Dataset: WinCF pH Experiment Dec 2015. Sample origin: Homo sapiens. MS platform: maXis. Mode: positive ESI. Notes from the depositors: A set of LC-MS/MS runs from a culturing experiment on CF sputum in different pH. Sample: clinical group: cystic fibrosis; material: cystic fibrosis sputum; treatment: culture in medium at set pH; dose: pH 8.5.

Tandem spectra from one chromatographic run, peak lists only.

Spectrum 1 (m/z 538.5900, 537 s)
(177.1143,17),
(195.1003,21),
(254.2413,15),
(282.3080,18),
(344.1973,13),
(397.3838,16),
(520.5872,31),
(536.4849,19),
(536.5804,21),
(538.5914,100)

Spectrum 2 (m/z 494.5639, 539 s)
(167.1310,8),
(184.0726,12),
(208.2049,7),
(210.1024,7),
(221.1514,6),
(249.0970,7),
(373.2959,6),
(478.5253,8),
(492.4007,33),
(494.5652,100)

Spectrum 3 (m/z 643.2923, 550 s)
(129.0892,10),
(152.1087,10),
(155.0428,11),
(172.0838,13),
(271.2101,13),
(301.1404,12),
(309.8931,10),
(327.2026,14),
(413.2692,10),
(643.2943,100)

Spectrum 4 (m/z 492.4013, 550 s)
(140.0664,14),
(249.0670,11),
(254.2431,17),
(282.2761,17),
(361.1935,35),
(362.1879,28),
(363.1976,16),
(417.2568,39),
(418.2550,13),
(492.3987,100)

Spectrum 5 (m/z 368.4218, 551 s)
(105.0731,8),
(114.0305,7),
(119.0800,7),
(183.2081,8),
(184.0721,15),
(189.1072,8),
(295.1164,8),
(311.2454,7),
(324.3274,8),
(368.4220,100)

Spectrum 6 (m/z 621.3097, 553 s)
(184.0744,33),
(215.1408,33),
(223.0524,43),
(241.1915,21),
(271.2017,35),
(335.1770,42),
(453.1195,52),
(509.1833,100),
(565.2460,45),
(621.3014,29)

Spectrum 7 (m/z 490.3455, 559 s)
(249.0627,9),
(305.1274,21),
(361.1892,100),
(362.1958,25),
(363.1993,9),
(417.2512,22),
(417.3167,6),
(418.2527,14),
(419.2672,9),
(473.3216,10)

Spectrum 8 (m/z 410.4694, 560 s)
(105.0751,11),
(109.0994,22),
(132.1004,10),
(140.1536,11),
(174.0505,8),
(184.0701,43),
(264.2647,26),
(265.2705,10),
(305.2945,10),
(410.4683,100)

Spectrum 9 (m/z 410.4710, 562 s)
(109.1029,11),
(111.1160,10),
(127.0761,8),
(184.0724,16),
(185.0740,9),
(189.0183,8),
(204.1156,8),
(214.2553,16),
(301.1338,8),
(410.4724,100)

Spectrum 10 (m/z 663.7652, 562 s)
(194.1243,18),
(250.1941,19),
(366.1496,21),
(432.3612,22),
(523.4741,100),
(524.4805,46),
(525.4726,28),
(603.9598,24),
(621.2936,28),
(621.4279,18)

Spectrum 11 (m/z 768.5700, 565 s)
(164.0131,6),
(184.0719,100),
(341.2982,9),
(342.3077,9),
(627.5328,12),
(628.5428,10),
(629.5516,9),
(631.5634,10),
(709.5129,8),
(768.5607,13)

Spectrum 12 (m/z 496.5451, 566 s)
(244.2592,18),
(254.2454,59),
(255.2539,18),
(268.2986,21),
(272.2564,42),
(286.3014,14),
(452.3112,14),
(494.3543,18),
(494.5639,100),
(496.5454,94)

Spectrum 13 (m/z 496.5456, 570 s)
(244.2609,10),
(254.2461,67),
(254.2852,28),
(255.2502,9),
(255.2823,12),
(272.2528,18),
(272.2928,14),
(478.5312,14),
(494.5657,100),
(496.5480,88)

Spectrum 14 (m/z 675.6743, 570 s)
(149.0329,17),
(167.1725,23),
(227.2258,20),
(237.2101,17),
(286.3086,25),
(287.3122,26),
(303.3112,31),
(321.3145,39),
(338.3405,100),
(339.3397,53)

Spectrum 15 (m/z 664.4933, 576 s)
(254.2756,16),
(264.2639,39),
(299.0671,18),
(324.1567,17),
(341.9981,17),
(359.0281,15),
(419.1682,16),
(523.4699,100),
(524.4737,36),
(633.5715,20)

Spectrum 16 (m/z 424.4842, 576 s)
(123.1137,12),
(135.1162,13),
(149.0425,12),
(184.0717,14),
(187.1331,13),
(200.2368,13),
(335.3399,13),
(366.3805,14),
(422.3791,15),
(424.4888,100)

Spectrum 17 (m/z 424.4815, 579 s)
(165.1267,14),
(184.0759,24),
(228.2595,13),
(248.1241,12),
(254.0683,12),
(287.2652,12),
(390.3542,13),
(422.3590,12),
(422.3876,12),
(424.4844,100)

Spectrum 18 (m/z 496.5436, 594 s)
(240.2629,8),
(244.2642,7),
(254.2797,9),
(255.2831,7),
(268.2969,9),
(272.2923,8),
(294.3148,6),
(478.5286,19),
(494.5655,35),
(496.5421,100)

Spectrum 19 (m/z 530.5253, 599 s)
(133.0835,11),
(195.0109,11),
(207.1365,8),
(311.1259,10),
(463.3847,9),
(474.4283,8),
(488.4207,8),
(527.5376,12),
(528.5509,21),
(530.5228,100)

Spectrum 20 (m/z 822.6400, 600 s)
(162.9658,9),
(164.0079,10),
(184.0710,100),
(184.9990,9),
(185.0830,16),
(756.5464,10),
(760.5695,12),
(763.4682,12),
(763.5648,11),
(822.6373,52)

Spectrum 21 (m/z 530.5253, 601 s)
(179.1434,8),
(241.2193,8),
(269.2404,14),
(357.9663,8),
(429.4047,9),
(469.4270,8),
(473.3621,10),
(527.5829,9),
(528.5407,23),
(530.5288,100)

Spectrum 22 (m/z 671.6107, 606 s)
(124.0908,34),
(136.9573,29),
(138.0581,29),
(163.0930,33),
(286.3043,28),
(317.1389,32),
(617.5377,29),
(627.4525,35),
(668.4151,55),
(671.6168,100)

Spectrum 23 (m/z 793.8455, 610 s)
(120.9652,12),
(164.0062,17),
(184.0714,58),
(286.3084,15),
(508.5420,100),
(509.5466,63),
(510.5516,27),
(737.4948,13),
(748.5013,11),
(791.5769,11)

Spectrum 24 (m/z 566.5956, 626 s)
(184.1397,31),
(282.3135,89),
(283.3183,36),
(284.2841,54),
(309.2905,51),
(520.5818,100),
(521.5843,76),
(563.4669,55),
(564.4692,51),
(564.6102,77)

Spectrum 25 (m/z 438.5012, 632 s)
(111.1241,7),
(123.0410,8),
(226.2478,11),
(226.2858,8),
(241.2136,14),
(244.2594,21),
(348.3975,8),
(401.3120,7),
(409.3647,8),
(438.5013,100)

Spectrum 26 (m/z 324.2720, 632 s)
(100.0247,17),
(122.0771,9),
(140.0829,14),
(181.1287,10),
(186.2168,10),
(243.1963,10),
(272.0456,15),
(281.1006,10),
(322.3197,14),
(324.2684,100)

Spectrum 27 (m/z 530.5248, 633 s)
(97.1056,12),
(109.1065,10),
(151.0729,11),
(166.0966,11),
(231.1735,12),
(241.0795,14),
(328.2919,11),
(471.4038,12),
(528.5493,29),
(530.5275,100)

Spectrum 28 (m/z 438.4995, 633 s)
(115.1195,9),
(184.9876,10),
(214.2511,13),
(226.2479,9),
(244.2600,32),
(315.1776,9),
(319.0895,8),
(348.4052,9),
(377.3390,9),
(438.5036,100)

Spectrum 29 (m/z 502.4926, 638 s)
(124.0860,20),
(216.1847,18),
(235.1345,18),
(309.0908,20),
(313.9821,20),
(439.2969,18),
(499.4997,23),
(500.3620,27),
(500.5126,45),
(502.4945,100)

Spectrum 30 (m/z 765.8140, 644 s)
(164.0078,25),
(179.1036,7),
(184.0742,28),
(185.0748,12),
(355.0660,7),
(480.5106,100),
(481.5148,32),
(482.5221,11),
(522.5716,9),
(627.5297,8)

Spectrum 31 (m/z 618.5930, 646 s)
(264.2646,46),
(308.2963,24),
(309.2841,17),
(315.0539,16),
(333.0637,35),
(521.2256,100),
(522.2260,41),
(523.2198,60),
(616.5521,20),
(618.5965,32)

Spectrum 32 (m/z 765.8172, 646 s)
(164.0061,14),
(184.0708,33),
(288.1951,18),
(357.0538,14),
(480.5138,100),
(481.5172,39),
(482.5233,26),
(510.5637,10),
(625.5145,12),
(627.5204,11)

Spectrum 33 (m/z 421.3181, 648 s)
(110.0983,16),
(117.0733,15),
(140.0664,15),
(146.9829,24),
(156.1661,15),
(160.0756,16),
(221.0442,15),
(226.9530,20),
(285.3023,15),
(421.3223,100)

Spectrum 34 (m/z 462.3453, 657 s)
(105.0696,38),
(123.0782,50),
(183.1136,35),
(200.1521,44),
(215.1722,48),
(242.2802,53),
(247.2489,37),
(273.2168,40),
(346.3531,36),
(462.3426,100)

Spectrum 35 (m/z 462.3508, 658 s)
(135.1092,20),
(199.1584,22),
(214.2438,19),
(242.2551,21),
(242.2803,20),
(363.2562,20),
(416.3127,25),
(430.7046,20),
(459.2887,21),
(462.3518,100)

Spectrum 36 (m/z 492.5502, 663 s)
(124.1150,58),
(254.2458,35),
(254.2844,40),
(268.2950,50),
(422.3958,48),
(445.3294,36),
(489.5195,37),
(490.4950,46),
(490.5332,51),
(492.5514,100)

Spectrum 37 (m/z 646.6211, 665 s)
(124.0899,20),
(252.2636,33),
(264.2658,100),
(282.2784,45),
(303.1309,21),
(483.5305,26),
(628.6019,21),
(643.6660,21),
(644.5097,27),
(644.6010,26)

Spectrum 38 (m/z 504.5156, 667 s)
(130.1683,15),
(137.1318,17),
(165.0882,15),
(250.2488,17),
(343.1925,17),
(458.3661,15),
(459.3402,21),
(501.4285,20),
(502.4868,15),
(504.5128,100)

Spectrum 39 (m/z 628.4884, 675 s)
(163.0854,8),
(250.2598,8),
(340.2033,8),
(351.2999,10),
(421.0882,8),
(442.3256,8),
(558.1422,8),
(560.5034,100),
(561.5035,38),
(562.5063,16)

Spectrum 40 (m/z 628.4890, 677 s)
(125.0849,9),
(229.1420,9),
(309.2711,9),
(393.3622,10),
(510.5533,9),
(560.4994,100),
(560.5765,14),
(561.5058,43),
(571.4795,10),
(626.5263,9)

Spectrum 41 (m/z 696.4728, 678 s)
(95.0870,13),
(97.1019,12),
(123.0761,13),
(158.9607,13),
(220.2084,13),
(310.1027,13),
(560.5000,100),
(560.5724,16),
(561.5045,41),
(693.6066,13)

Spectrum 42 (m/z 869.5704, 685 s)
(150.0634,20),
(165.1108,17),
(203.1264,10),
(204.1182,24),
(206.1300,8),
(207.1212,100),
(207.1537,12),
(208.1057,40),
(209.1042,36),
(210.1038,13)

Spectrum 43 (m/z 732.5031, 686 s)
(161.0799,13),
(184.0708,97),
(185.0792,32),
(297.2839,13),
(391.2816,14),
(591.5590,14),
(607.5752,14),
(608.3680,12),
(687.4388,100),
(688.4418,75)

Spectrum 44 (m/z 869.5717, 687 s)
(150.0637,16),
(204.1450,8),
(205.0578,9),
(205.0989,11),
(206.1255,9),
(207.1200,100),
(208.1048,25),
(208.1491,10),
(209.1005,24),
(210.1087,9)

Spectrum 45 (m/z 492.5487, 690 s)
(110.0788,10),
(124.0858,10),
(240.2762,10),
(242.2529,14),
(249.1381,10),
(254.2810,17),
(268.3018,10),
(490.4576,11),
(490.5034,42),
(492.5500,100)

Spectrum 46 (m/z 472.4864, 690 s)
(118.0800,14),
(124.0929,13),
(167.0928,11),
(227.0910,12),
(302.0209,12),
(453.4784,12),
(469.5537,17),
(470.3835,41),
(470.5657,11),
(472.4870,100)

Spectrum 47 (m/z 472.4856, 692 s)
(107.0897,12),
(116.0666,12),
(148.0369,10),
(245.2589,9),
(283.3011,11),
(432.4877,11),
(469.5302,12),
(469.5592,13),
(470.3775,32),
(472.4854,100)

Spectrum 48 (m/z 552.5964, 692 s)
(254.2791,91),
(268.2994,35),
(282.3129,100),
(283.3164,30),
(464.5117,54),
(492.5460,67),
(493.5472,48),
(510.5487,31),
(534.5685,25),
(550.6232,80)

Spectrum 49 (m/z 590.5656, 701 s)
(147.0018,13),
(219.0928,14),
(284.2920,16),
(305.3059,19),
(306.2740,19),
(307.2997,15),
(313.1961,13),
(346.2367,14),
(527.5471,15),
(590.5642,100)

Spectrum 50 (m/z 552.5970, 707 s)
(252.2639,32),
(254.2825,40),
(264.2656,100),
(265.2672,47),
(266.2814,22),
(282.2743,45),
(282.3121,31),
(464.5214,36),
(492.5479,31),
(550.6226,43)

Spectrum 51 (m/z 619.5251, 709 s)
(123.0936,15),
(264.2659,18),
(559.5032,19),
(560.5095,19),
(560.5565,17),
(562.5492,15),
(600.5755,17),
(616.5708,19),
(617.5138,23),
(619.5265,100)

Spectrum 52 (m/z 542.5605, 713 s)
(256.2661,8),
(282.3056,11),
(284.2883,11),
(285.2918,8),
(286.3113,7),
(522.5178,14),
(523.5151,6),
(539.5912,100),
(540.5948,45),
(542.5634,15)

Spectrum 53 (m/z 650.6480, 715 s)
(264.2661,100),
(265.2719,21),
(282.2737,37),
(357.0788,12),
(363.2206,12),
(536.5713,32),
(537.5784,13),
(647.5622,16),
(648.5259,15),
(648.6060,13)

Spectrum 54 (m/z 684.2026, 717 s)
(207.0280,42),
(221.0779,46),
(239.0914,47),
(341.0153,48),
(355.0626,50),
(359.0259,100),
(429.0851,70),
(431.0860,36),
(615.4951,57),
(619.5190,35)

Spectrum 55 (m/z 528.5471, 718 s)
(226.2585,19),
(282.3065,26),
(282.3348,12),
(283.3010,12),
(286.3109,15),
(456.9429,15),
(490.5360,16),
(525.5809,35),
(526.5728,34),
(528.5496,100)

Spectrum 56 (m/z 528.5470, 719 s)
(118.0951,16),
(130.0972,16),
(269.2934,22),
(272.2555,18),
(282.3173,21),
(509.5381,17),
(525.5834,22),
(526.5118,23),
(526.5602,30),
(528.5461,100)

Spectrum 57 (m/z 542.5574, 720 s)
(282.3080,10),
(283.3174,9),
(284.2932,5),
(287.3044,5),
(521.5800,7),
(522.5828,5),
(539.5911,100),
(540.5475,37),
(540.5961,38),
(542.5567,18)

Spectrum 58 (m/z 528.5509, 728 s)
(105.0671,13),
(118.0887,15),
(223.1718,11),
(258.2762,12),
(283.3148,21),
(284.3198,12),
(507.5409,17),
(525.5754,53),
(526.5855,23),
(528.5506,100)

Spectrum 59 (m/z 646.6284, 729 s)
(162.9915,12),
(195.2306,14),
(252.2625,16),
(264.2657,100),
(280.1751,12),
(282.2730,11),
(537.5854,15),
(632.6324,11),
(644.5910,22),
(646.6340,24)

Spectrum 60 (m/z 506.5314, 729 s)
(254.2814,68),
(256.2619,53),
(257.2604,27),
(258.2756,96),
(268.2957,45),
(282.3109,100),
(284.2911,29),
(492.5471,82),
(504.5148,42),
(506.5316,42)
